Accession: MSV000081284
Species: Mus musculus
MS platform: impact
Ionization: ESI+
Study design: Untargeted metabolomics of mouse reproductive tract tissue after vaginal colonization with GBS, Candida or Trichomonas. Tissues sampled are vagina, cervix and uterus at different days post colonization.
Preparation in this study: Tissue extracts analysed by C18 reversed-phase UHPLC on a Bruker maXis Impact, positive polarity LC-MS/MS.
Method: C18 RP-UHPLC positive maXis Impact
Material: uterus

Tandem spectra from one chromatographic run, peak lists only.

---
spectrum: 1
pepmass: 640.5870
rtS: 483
mz: [184.071,255.230,256.236,281.248,283.208,283.262,284.267,309.285,311.294,312.296,357.348,637.380,638.375,640.589]
intensity: [8,39,6,2,4,100,19,2,33,9,2,3,5,28]

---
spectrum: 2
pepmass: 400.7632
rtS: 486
mz: [86.096,115.963,116.971,117.959,124.999,157.017,184.072,185.076,264.271,283.260,296.151,311.291,337.209,339.217,339.322]
intensity: [14,7,6,8,7,5,100,7,7,27,5,12,5,8,6]

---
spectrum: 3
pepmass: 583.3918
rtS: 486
mz: [184.074,519.265,558.008,583.395]
intensity: [9,4,4,100]

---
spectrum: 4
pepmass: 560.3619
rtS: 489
mz: [102.092,184.072,339.267,339.325,340.282,340.330,341.335,436.378,461.314,560.357]
intensity: [17,10,5,100,5,27,6,7,4,35]

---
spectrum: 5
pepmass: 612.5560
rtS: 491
mz: [184.073,185.075,227.203,255.231,256.234,257.237,283.261,284.265,311.293,312.301,612.554]
intensity: [9,3,7,97,16,3,100,18,10,4,37]

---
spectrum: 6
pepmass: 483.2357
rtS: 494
mz: [142.937,184.072,480.549,481.552,483.236]
intensity: [46,5,100,47,34]

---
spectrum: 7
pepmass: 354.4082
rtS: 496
mz: [124.998,130.159,184.073,264.267,265.272,354.409]
intensity: [12,7,57,58,14,100]

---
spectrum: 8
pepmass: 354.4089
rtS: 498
mz: [86.098,124.999,130.158,184.071,185.077,264.268,265.270,354.409]
intensity: [6,22,5,78,8,38,13,100]

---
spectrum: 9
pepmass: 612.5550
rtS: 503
mz: [184.072,227.199,228.200,255.172,255.230,256.232,257.233,283.197,283.261,284.266,285.266,311.294,312.295,354.337,612.556]
intensity: [4,8,2,2,92,16,1,2,100,16,2,11,3,1,43]

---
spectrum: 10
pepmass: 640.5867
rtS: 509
mz: [184.072,195.135,255.229,256.233,281.242,283.261,284.267,285.272,309.278,311.292,312.297,447.297,638.442,638.499,638.574,640.586]
intensity: [5,3,29,6,2,100,15,2,2,25,9,1,2,7,2,28]

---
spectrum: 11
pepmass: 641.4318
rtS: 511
mz: [184.072,255.231,256.235,281.246,282.267,283.212,283.261,284.263,285.268,309.275,311.291,312.295,638.497,639.387,641.431]
intensity: [4,34,5,1,2,4,100,14,2,1,32,6,4,4,94]

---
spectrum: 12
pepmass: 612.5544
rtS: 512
mz: [184.071,227.199,228.199,255.230,256.234,257.236,283.262,284.265,285.273,311.293,312.296,612.554]
intensity: [3,8,2,95,18,2,100,22,2,9,2,33]

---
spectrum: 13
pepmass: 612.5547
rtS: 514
mz: [109.102,184.073,227.198,228.202,255.230,256.233,257.234,269.248,283.194,283.261,284.264,285.269,311.294,312.298,313.298,478.329,612.556]
intensity: [1,2,6,2,99,19,2,1,2,100,22,3,9,3,1,1,32]

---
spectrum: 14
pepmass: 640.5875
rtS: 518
mz: [184.071,255.229,256.234,281.248,283.261,284.265,309.276,310.276,311.211,311.293,312.298,638.579,640.585]
intensity: [4,39,12,2,100,23,8,3,2,30,8,4,40]

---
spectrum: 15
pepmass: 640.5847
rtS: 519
mz: [184.072,255.230,256.236,281.246,282.281,283.261,284.265,285.269,309.281,310.274,311.291,312.296,357.346,638.563,640.584]
intensity: [4,30,6,5,3,100,22,3,5,3,24,8,2,3,30]

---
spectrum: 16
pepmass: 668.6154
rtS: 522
mz: [184.069,283.261,284.265,285.266,309.278,311.292,312.295,622.029,666.598,668.615]
intensity: [1,100,19,2,5,98,19,4,4,45]

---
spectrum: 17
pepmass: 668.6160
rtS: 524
mz: [184.072,283.261,284.264,285.264,309.276,311.293,312.254,312.296,313.298,622.021,666.610,668.617]
intensity: [3,100,24,1,4,95,1,21,2,4,3,47]

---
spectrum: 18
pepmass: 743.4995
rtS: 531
mz: [86.096,120.967,146.978,164.008,184.071,185.076,311.290,601.518,602.519,603.530,604.541,605.487,605.551,681.480,703.469,704.476,740.561,743.501]
intensity: [2,2,2,3,100,4,2,17,6,4,2,2,2,3,5,2,3,16]

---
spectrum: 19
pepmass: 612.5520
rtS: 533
mz: [184.073,227.199,255.153,255.229,256.233,257.236,283.260,284.264,285.268,311.291,312.295,612.553]
intensity: [1,8,1,100,19,2,99,22,2,5,1,31]

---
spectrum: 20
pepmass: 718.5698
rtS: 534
mz: [86.095,95.084,124.997,158.962,184.071,185.075,280.190,311.287,575.501,576.495,577.516,718.567]
intensity: [1,1,2,2,100,6,1,1,10,3,2,5]

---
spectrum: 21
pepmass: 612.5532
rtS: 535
mz: [227.196,255.230,256.233,257.239,283.260,284.264,285.265,311.291,312.297,612.552]
intensity: [5,88,15,1,100,21,2,8,2,32]

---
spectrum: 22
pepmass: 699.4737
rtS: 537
mz: [117.091,124.997,184.071,233.174,311.292,312.299,313.268,337.270,339.286,364.255,371.235,389.241,505.337,696.415,696.644,697.575,697.640,699.475]
intensity: [2,2,71,1,26,7,3,2,6,2,1,2,2,2,5,1,2,100]

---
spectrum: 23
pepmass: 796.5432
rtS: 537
mz: [86.096,124.999,146.980,184.071,185.075,611.460,613.479,614.480,615.483,652.535,735.470,737.469,738.472,739.472,794.536,794.605,795.036,796.545]
intensity: [3,2,11,100,7,4,23,9,3,4,3,16,10,2,21,6,15,20]

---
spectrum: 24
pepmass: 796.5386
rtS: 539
mz: [86.097,146.981,184.071,185.073,611.469,613.474,614.481,615.489,652.535,653.533,655.563,735.493,737.467,738.471,739.484,794.533,795.036,796.540]
intensity: [3,7,100,5,3,17,6,2,3,2,2,2,14,5,2,18,14,15]

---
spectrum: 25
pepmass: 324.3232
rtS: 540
mz: [72.046,306.314,307.323,324.323]
intensity: [7,20,4,100]

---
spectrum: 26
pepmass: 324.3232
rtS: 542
mz: [72.044,306.310,324.323]
intensity: [5,12,100]

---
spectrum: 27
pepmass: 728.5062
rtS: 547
mz: [86.099,146.980,184.071,337.271,339.285,362.272,523.466,524.468,542.486,544.498,545.447,546.453,585.518,666.480,668.493,669.440,670.441,728.497]
intensity: [6,55,94,11,10,6,18,7,10,13,24,9,10,8,15,27,13,100]

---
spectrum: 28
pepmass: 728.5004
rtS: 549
mz: [86.097,146.981,184.071,337.273,339.289,361.271,523.466,524.470,542.488,544.496,545.450,546.452,585.519,668.493,669.443,669.504,670.443,728.498]
intensity: [5,53,67,6,4,4,15,7,7,5,19,9,6,8,24,4,9,100]

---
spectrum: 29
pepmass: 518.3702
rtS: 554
mz: [71.087,249.065,270.312,305.127,306.130,361.187,362.192,363.195,417.182,417.250,418.253,419.258,451.298,451.374,452.370,473.313,474.321]
intensity: [2,6,9,20,6,100,24,3,2,63,18,3,2,11,3,31,9]

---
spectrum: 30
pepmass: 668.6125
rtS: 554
mz: [283.259,284.263,285.267,309.276,311.290,312.293,313.298,666.523,666.602,668.613]
intensity: [100,21,3,3,96,20,3,3,1,37]

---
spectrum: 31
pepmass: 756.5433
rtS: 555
mz: [86.096,124.999,146.980,164.990,184.071,185.074,549.485,551.497,571.463,572.466,573.477,574.487,695.452,696.465,697.468,698.475,754.527,756.546]
intensity: [4,3,33,3,100,4,5,7,10,4,8,3,7,4,11,5,13,17]

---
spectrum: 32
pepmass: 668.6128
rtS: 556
mz: [283.259,284.263,285.268,309.278,311.291,312.294,313.299,666.520,666.591,668.612]
intensity: [100,21,2,3,92,23,3,3,1,46]

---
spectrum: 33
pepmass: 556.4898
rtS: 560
mz: [171.136,172.138,199.166,200.168,227.197,228.202,255.227,256.232,283.259,284.264,311.291,312.293,556.486]
intensity: [31,6,100,10,16,7,19,9,66,20,38,11,41]

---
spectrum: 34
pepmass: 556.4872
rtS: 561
mz: [171.135,172.140,199.166,200.169,216.919,226.947,227.197,255.228,256.234,283.260,284.261,311.242,311.291,312.296,556.490]
intensity: [36,6,89,14,5,9,25,39,6,100,29,4,39,15,39]

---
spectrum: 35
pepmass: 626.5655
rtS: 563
mz: [255.228,256.232,269.244,270.247,283.259,284.262,297.274,298.279,311.292,478.986,541.000,542.006,559.013,623.025,623.915,624.028,625.029,626.564]
intensity: [24,3,31,6,38,9,13,3,4,5,13,3,8,100,3,41,6,25]

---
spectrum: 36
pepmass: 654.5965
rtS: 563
mz: [255.232,269.244,270.244,283.259,284.261,297.275,298.276,299.261,311.289,312.294,325.268,370.332,398.354,651.411,654.595]
intensity: [12,31,6,100,26,44,11,5,43,11,8,6,9,5,52]

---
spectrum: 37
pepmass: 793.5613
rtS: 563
mz: [86.096,146.980,184.070,185.073,587.532,605.544,606.550,611.457,612.464,649.514,651.526,652.530,653.538,655.557,733.505,734.507,735.452,736.450]
intensity: [6,17,100,5,4,6,4,11,5,3,24,8,6,3,13,5,12,4]

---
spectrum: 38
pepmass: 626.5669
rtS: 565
mz: [255.228,256.233,269.243,270.246,283.259,284.262,297.273,298.279,311.288,477.982,541.003,542.013,560.021,623.026,624.026,624.742,625.026,626.569]
intensity: [25,4,31,7,47,10,13,4,5,3,12,4,3,100,34,7,5,27]

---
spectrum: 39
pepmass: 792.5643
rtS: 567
mz: [86.095,146.980,184.070,185.073,587.530,605.541,606.550,611.460,649.511,651.527,652.531,653.540,655.561,733.513,734.512,735.446,789.610,790.567]
intensity: [4,13,100,8,4,8,5,5,4,13,11,8,3,10,6,6,3,4]

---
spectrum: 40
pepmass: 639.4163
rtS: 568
mz: [158.960,253.212,255.228,256.232,281.241,282.245,283.258,284.265,309.275,310.277,311.289,312.284,639.413]
intensity: [10,7,67,17,25,10,62,14,52,11,28,5,100]

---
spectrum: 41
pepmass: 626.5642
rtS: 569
mz: [158.961,226.948,255.228,256.229,269.243,270.245,283.259,284.259,297.273,311.287,476.993,478.991,541.000,542.003,623.025,624.028,624.744,626.563]
intensity: [3,4,21,4,47,6,42,5,18,5,4,4,12,5,100,50,34,22]

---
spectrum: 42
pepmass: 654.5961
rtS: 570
mz: [90.974,255.227,256.232,269.243,283.259,284.260,297.275,298.278,299.266,311.290,312.291,325.270,370.327,398.358,652.572,654.596]
intensity: [5,14,5,41,100,15,61,11,4,65,12,7,5,5,5,58]

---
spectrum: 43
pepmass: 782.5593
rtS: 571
mz: [86.096,146.979,164.989,184.070,185.073,575.496,577.513,578.517,597.478,598.481,599.494,600.497,721.470,722.474,723.486,724.488,780.543,782.559]
intensity: [4,20,2,100,5,3,5,2,6,3,6,2,6,2,7,4,10,19]

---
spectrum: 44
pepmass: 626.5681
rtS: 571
mz: [226.951,255.228,256.233,269.243,270.244,283.259,284.261,297.276,298.277,311.292,478.984,541.000,542.001,622.014,623.025,624.027,624.741,626.564]
intensity: [4,36,5,46,7,51,11,17,6,7,4,14,6,5,100,47,42,30]

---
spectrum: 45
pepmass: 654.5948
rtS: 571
mz: [158.961,184.073,226.946,243.938,255.224,269.243,270.253,283.260,284.260,297.274,298.278,311.290,312.296,313.294,325.266,654.598]
intensity: [3,4,5,3,10,37,7,100,13,61,7,59,16,4,4,54]

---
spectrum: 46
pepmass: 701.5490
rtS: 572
mz: [86.097,90.975,124.996,184.070,185.076,226.948,285.007,299.057,311.286,337.269,339.281,340.287,355.063,359.021,364.266,698.451,698.649]
intensity: [3,2,3,100,6,11,2,3,3,4,3,1,5,3,2,2,2]

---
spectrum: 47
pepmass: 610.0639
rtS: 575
mz: [104.107,184.068,200.951,255.227,281.294,282.275,283.258,299.296,300.307,309.321,310.303,311.314,327.332,565.558,607.409,608.455,610.064]
intensity: [6,7,14,30,17,31,51,14,6,13,25,7,11,15,6,7,100]

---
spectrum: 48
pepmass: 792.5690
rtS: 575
mz: [120.964,146.979,164.005,184.070,185.075,605.544,606.545,627.526,649.510,650.514,651.529,731.486,733.503,747.487,780.545,782.551,790.524,792.578]
intensity: [5,23,14,100,8,9,8,5,11,8,11,5,9,9,5,7,17,14]

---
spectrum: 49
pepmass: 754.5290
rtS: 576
mz: [86.096,124.998,146.979,184.070,185.072,549.483,551.497,571.462,573.477,695.452,696.456,697.469,698.471,751.487,751.824,752.162,752.495,754.526]
intensity: [2,1,12,100,3,2,3,2,4,3,1,4,1,1,2,1,1,4]

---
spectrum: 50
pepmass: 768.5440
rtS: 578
mz: [146.980,184.070,185.074,203.176,226.946,330.275,341.300,342.304,361.269,627.525,628.527,629.533,707.488,708.487,766.161,766.500,766.558,766.834]
intensity: [13,100,7,5,6,4,29,7,5,76,36,8,16,6,11,12,15,10]

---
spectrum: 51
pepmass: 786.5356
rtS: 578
mz: [86.095,146.979,164.005,184.070,185.072,577.513,578.515,599.494,600.495,601.502,649.504,723.480,724.488,725.487,782.556,783.560,784.565,786.530]
intensity: [3,16,3,100,8,2,4,5,6,2,2,3,7,2,4,12,7,15]

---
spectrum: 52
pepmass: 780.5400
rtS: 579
mz: [86.095,146.979,164.990,184.070,185.072,575.494,576.500,577.510,578.511,597.478,598.480,599.491,600.499,721.468,722.472,723.483,724.488,780.542]
intensity: [11,92,7,100,4,24,10,13,4,42,19,21,7,41,19,21,7,65]

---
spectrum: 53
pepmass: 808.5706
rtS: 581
mz: [86.096,146.979,164.989,184.070,185.072,601.509,621.478,622.482,623.492,624.492,625.507,746.472,747.482,748.484,749.494,805.538,806.552,808.571]
intensity: [4,22,3,100,5,3,3,4,8,3,4,4,6,3,4,5,12,12]

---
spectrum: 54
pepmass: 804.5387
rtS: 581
mz: [86.096,146.979,164.988,184.070,185.074,599.501,601.515,621.478,622.481,623.488,624.492,625.509,745.468,746.474,747.484,748.491,749.493,804.543]
intensity: [7,48,4,100,6,6,7,26,8,14,5,6,19,10,16,6,6,30]

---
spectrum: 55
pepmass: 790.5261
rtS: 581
mz: [120.963,146.980,164.006,184.070,185.073,627.522,647.492,649.506,650.510,729.469,730.488,747.483,748.489,787.031,787.533,788.548,788.602,790.522]
intensity: [5,8,12,100,9,6,6,17,10,6,4,7,5,7,5,6,7,15]

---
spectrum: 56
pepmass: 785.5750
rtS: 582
mz: [86.096,146.979,164.989,184.070,185.073,576.496,577.507,578.516,598.477,599.490,600.493,722.471,723.480,724.486,781.542,782.556,783.559,785.578]
intensity: [3,26,2,100,6,2,8,3,3,12,4,3,14,6,2,26,13,2]

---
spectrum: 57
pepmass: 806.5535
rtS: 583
mz: [86.095,146.979,184.069,185.074,599.495,601.509,621.477,622.481,623.490,624.491,625.502,745.463,746.474,747.482,748.482,749.495,804.540,806.553]
intensity: [6,35,100,6,3,6,15,7,11,5,5,12,6,13,6,5,14,18]

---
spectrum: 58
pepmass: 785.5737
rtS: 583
mz: [86.095,146.979,164.990,184.070,185.073,577.509,578.515,598.478,599.490,600.496,649.510,722.468,723.481,724.488,781.545,782.553,783.559,785.569]
intensity: [3,28,2,100,6,8,4,3,12,5,2,2,13,6,2,23,12,2]

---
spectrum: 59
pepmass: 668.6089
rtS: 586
mz: [226.949,283.258,284.262,285.268,309.274,311.289,312.293,313.293,644.091,666.592,668.609]
intensity: [2,100,21,1,1,95,22,3,1,1,38]

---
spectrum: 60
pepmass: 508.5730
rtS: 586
mz: [71.087,492.540,506.552,508.573]
intensity: [2,5,4,100]
